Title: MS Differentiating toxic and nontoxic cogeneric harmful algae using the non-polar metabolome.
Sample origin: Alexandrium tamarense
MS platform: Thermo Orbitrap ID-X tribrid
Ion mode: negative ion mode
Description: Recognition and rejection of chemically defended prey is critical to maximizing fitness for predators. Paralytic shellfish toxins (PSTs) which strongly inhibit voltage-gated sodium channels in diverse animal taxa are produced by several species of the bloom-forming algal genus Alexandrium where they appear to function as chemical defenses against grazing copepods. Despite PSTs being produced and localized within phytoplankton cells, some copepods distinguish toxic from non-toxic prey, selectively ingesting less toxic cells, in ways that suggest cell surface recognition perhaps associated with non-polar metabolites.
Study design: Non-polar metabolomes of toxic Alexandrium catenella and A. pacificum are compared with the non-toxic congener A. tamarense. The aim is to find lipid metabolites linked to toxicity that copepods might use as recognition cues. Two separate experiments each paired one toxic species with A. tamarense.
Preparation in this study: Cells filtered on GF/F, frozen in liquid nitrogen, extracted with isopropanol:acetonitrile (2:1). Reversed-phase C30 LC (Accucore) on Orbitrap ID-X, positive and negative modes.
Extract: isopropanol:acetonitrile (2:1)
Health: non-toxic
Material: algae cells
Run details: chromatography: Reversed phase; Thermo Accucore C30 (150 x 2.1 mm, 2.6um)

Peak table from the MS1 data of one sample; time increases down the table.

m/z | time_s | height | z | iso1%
774.574 | 163 | 2.0e5 | - | -
431.299 | 163 | 1.8e5 | - | -
662.464 | 163 | 1.5e5 | - | -
669.458 | 163 | 1.2e5 | - | -
1022.658 | 163 | 7.1e5 | 1 | 63
411.348 | 163 | 5.1e5 | 1 | 26
853.478 | 163 | 5.0e5 | 1 | 54
159.975 | 163 | 4.8e5 | - | -
774.516 | 163 | 4.0e5 | 1 | 41
1165.618 | 163 | 3.3e5 | 1 | 46
1303.670 | 163 | 3.0e5 | 1 | 94
695.453 | 163 | 2.8e5 | - | -
576.430 | 163 | 2.5e5 | - | -
838.496 | 163 | 2.4e5 | - | -
813.480 | 163 | 2.3e5 | - | -
577.483 | 163 | 2.2e5 | 1 | 46
887.541 | 163 | 2.2e5 | 1 | 77
382.174 | 163 | 2.1e5 | - | -
439.416 | 163 | 2.0e5 | - | -
156.981 | 163 | 2.0e5 | - | -
497.458 | 163 | 1.9e5 | - | -
503.390 | 163 | 1.9e5 | - | -
686.503 | 163 | 1.9e5 | - | -
642.450 | 163 | 1.8e5 | - | -
879.559 | 163 | 1.6e5 | 1 | 88
917.440 | 163 | 1.5e5 | - | -
709.421 | 163 | 1.3e5 | - | -
665.406 | 163 | 1.3e5 | - | -
859.546 | 163 | 1.2e5 | - | -
734.493 | 163 | 1.2e5 | - | -
909.569 | 163 | 1.1e5 | - | -
670.472 | 164 | 7.0e5 | 1 | 49
637.468 | 164 | 6.8e5 | 1 | 38
719.453 | 164 | 5.8e5 | 1 | 63
437.400 | 164 | 4.6e5 | 1 | 28
339.290 | 164 | 4.2e5 | 1 | 26
341.269 | 164 | 3.8e5 | - | -
837.548 | 164 | 3.8e5 | 1 | 82
780.522 | 164 | 3.6e5 | 1 | 63
451.380 | 164 | 3.5e5 | - | -
653.398 | 164 | 3.3e5 | 1 | 46
507.443 | 164 | 3.2e5 | 1 | 35
742.467 | 164 | 3.1e5 | - | -
527.397 | 164 | 3.0e5 | 1 | 30
809.449 | 164 | 2.7e5 | 1 | 72
775.456 | 164 | 2.3e5 | 1 | 54
671.453 | 164 | 2.3e5 | 1 | 33
509.422 | 164 | 2.2e5 | - | -
865.543 | 164 | 2.0e5 | - | -
687.506 | 164 | 2.0e5 | - | -
821.553 | 164 | 1.9e5 | - | -
452.383 | 164 | 1.9e5 | - | -
159.979 | 164 | 1.8e5 | - | -
635.525 | 164 | 1.8e5 | - | -
729.433 | 164 | 1.7e5 | - | -
790.498 | 164 | 1.6e5 | - | -
665.463 | 164 | 1.5e5 | - | -
621.510 | 164 | 1.4e5 | - | -
635.416 | 164 | 1.3e5 | - | -
649.541 | 164 | 1.3e5 | - | -
855.595 | 164 | 4.7e5 | 1 | 60
622.505 | 164 | 3.8e5 | - | -
740.452 | 164 | 3.6e5 | - | -
649.408 | 164 | 3.3e5 | - | -
757.466 | 164 | 3.2e5 | 1 | 36
1045.536 | 164 | 3.0e5 | 1 | 69
443.368 | 164 | 2.8e5 | - | -
663.484 | 164 | 2.1e5 | - | -
369.337 | 164 | 2.0e5 | - | -
713.464 | 164 | 1.9e5 | - | -
1741.998 | 164 | 1.9e5 | 1 | 87
580.385 | 164 | 1.8e5 | - | -
520.365 | 164 | 1.8e5 | - | -
1018.474 | 164 | 1.7e5 | - | -
714.467 | 164 | 1.6e5 | - | -
673.480 | 164 | 1.4e5 | - | -
697.526 | 164 | 1.4e5 | - | -
325.184 | 164 | 1.3e5 | - | -
789.436 | 164 | 1.3e5 | - | -
651.556 | 164 | 1.3e5 | - | -
653.463 | 164 | 1.2e5 | - | -
738.457 | 165 | 5.7e5 | - | -
587.431 | 165 | 4.7e5 | 1 | 37
1030.808 | 165 | 4.4e5 | 1 | 91
637.385 | 165 | 3.9e5 | 1 | 43
684.488 | 165 | 3.5e5 | 1 | 60
917.551 | 165 | 3.3e5 | 1 | 65
989.548 | 165 | 3.2e5 | 1 | 73
684.505 | 165 | 2.3e5 | 1 | 39
851.564 | 165 | 2.1e5 | 1 | 79
759.482 | 165 | 1.7e5 | - | -
509.459 | 165 | 1.6e5 | - | -
675.424 | 165 | 1.5e5 | - | -
695.547 | 165 | 1.1e5 | - | -
787.464 | 165 | 6.6e5 | 1 | 56
699.423 | 165 | 4.8e5 | 1 | 44
1744.015 | 165 | 4.8e5 | 1 | 86
873.504 | 165 | 4.8e5 | 1 | 40
552.473 | 165 | 4.3e5 | - | -
1131.754 | 165 | 3.2e5 | 1 | 75
443.273 | 165 | 3.0e5 | - | -
700.456 | 165 | 2.2e5 | - | -
731.474 | 165 | 2.2e5 | - | -
682.472 | 165 | 1.9e5 | - | -
749.485 | 165 | 1.4e5 | - | -
705.458 | 165 | 1.4e5 | - | -
655.396 | 165 | 1.4e5 | - | -
861.593 | 166 | 6.5e5 | 1 | 34
897.569 | 166 | 6.4e5 | 1 | 47
815.598 | 166 | 5.9e5 | 1 | 64
765.459 | 166 | 4.1e5 | 1 | 59
697.407 | 166 | 3.3e5 | 1 | 45
836.471 | 166 | 2.0e5 | - | -
923.447 | 166 | 1.9e5 | - | -
757.490 | 166 | 1.7e5 | - | -
1940.231 | 166 | 1.7e5 | 1 | 105
818.082 | 166 | 1.6e5 | - | -
804.925 | 166 | 1.6e5 | - | -
1768.015 | 167 | 5.4e5 | 1 | 145
857.506 | 167 | 2.7e5 | 1 | 52
739.470 | 167 | 2.2e5 | - | -
1531.926 | 167 | 1.6e5 | 1 | 98
1364.851 | 167 | 1.4e5 | - | -
859.467 | 167 | 1.4e5 | 1 | 53
469.402 | 167 | 1.4e5 | - | -
1645.918 | 167 | 1.4e5 | - | -
565.520 | 167 | 1.4e5 | - | -
991.519 | 167 | 1.3e5 | - | -
835.536 | 167 | 1.2e5 | - | -
710.485 | 167 | 5.8e5 | 1 | 42
457.402 | 167 | 3.2e5 | - | -
1028.793 | 167 | 2.2e5 | - | -
835.467 | 167 | 2.2e5 | - | -
1069.536 | 167 | 2.1e5 | 1 | 61
912.562 | 167 | 2.0e5 | - | -
1627.055 | 167 | 1.5e5 | - | -
591.499 | 167 | 1.3e5 | - | -
1265.982 | 167 | 1.2e5 | - | -
563.504 | 167 | 1.2e5 | - | -
682.526 | 168 | 5.9e5 | 1 | 48
835.524 | 168 | 4.7e5 | 1 | 61
858.574 | 168 | 4.0e5 | 1 | 65
620.489 | 168 | 2.5e5 | - | -
735.436 | 168 | 1.9e5 | - | -
736.440 | 168 | 1.6e5 | - | -
694.490 | 168 | 1.3e5 | - | -
693.567 | 168 | 1.2e5 | - | -
480.370 | 168 | 4.9e5 | 1 | 45
689.464 | 168 | 4.3e5 | - | -
847.521 | 168 | 1.4e5 | - | -
637.432 | 169 | 3.3e5 | 1 | 61
683.485 | 169 | 3.3e5 | - | -
821.553 | 169 | 2.8e5 | 1 | 44
561.416 | 169 | 2.7e5 | - | -
824.462 | 169 | 2.4e5 | - | -
639.484 | 169 | 1.6e5 | - | -
866.470 | 169 | 1.5e5 | - | -
1013.549 | 169 | 1.4e5 | - | -
734.483 | 169 | 7.8e5 | 1 | 42
523.474 | 169 | 5.9e5 | 1 | 40
541.412 | 169 | 5.9e5 | 1 | 30
833.509 | 169 | 4.7e5 | 1 | 44
451.380 | 169 | 3.7e5 | - | -
649.468 | 169 | 3.5e5 | - | -
957.636 | 169 | 2.0e5 | - | -
667.422 | 169 | 1.9e5 | - | -
702.480 | 169 | 1.5e5 | - | -
837.482 | 169 | 1.4e5 | - | -
451.416 | 169 | 1.3e5 | - | -
891.657 | 169 | 1.3e5 | 1 | 80
563.468 | 169 | 1.3e5 | - | -
744.454 | 169 | 1.3e5 | - | -
796.505 | 169 | 1.2e5 | - | -
961.605 | 169 | 1.2e5 | - | -
405.017 | 169 | 1.2e5 | - | -
623.562 | 169 | 1.2e5 | - | -
513.465 | 169 | 1.2e5 | - | -
566.487 | 169 | 1.2e5 | - | -
715.418 | 170 | 5.0e5 | 1 | 39
862.548 | 170 | 3.9e5 | 1 | 70
727.500 | 170 | 2.7e5 | 1 | 27
1771.030 | 170 | 2.4e5 | - | -
595.530 | 170 | 1.3e5 | - | -
869.467 | 170 | 1.2e5 | - | -
634.469 | 170 | 5.5e5 | - | -
825.471 | 170 | 4.7e5 | 1 | 46
679.413 | 170 | 3.1e5 | 1 | 53
650.464 | 170 | 2.1e5 | - | -
733.490 | 170 | 1.9e5 | - | -
883.474 | 171 | 7.7e5 | - | -
881.575 | 171 | 3.4e5 | 1 | 63
1919.136 | 171 | 3.1e5 | - | -
993.682 | 171 | 2.5e5 | - | -
1118.545 | 171 | 2.3e5 | - | -
460.331 | 171 | 1.9e5 | - | -
996.536 | 171 | 1.8e5 | - | -
718.467 | 171 | 1.4e5 | - | -
931.689 | 172 | 6.0e5 | 1 | 61
765.485 | 172 | 2.3e5 | - | -
970.666 | 172 | 2.1e5 | - | -
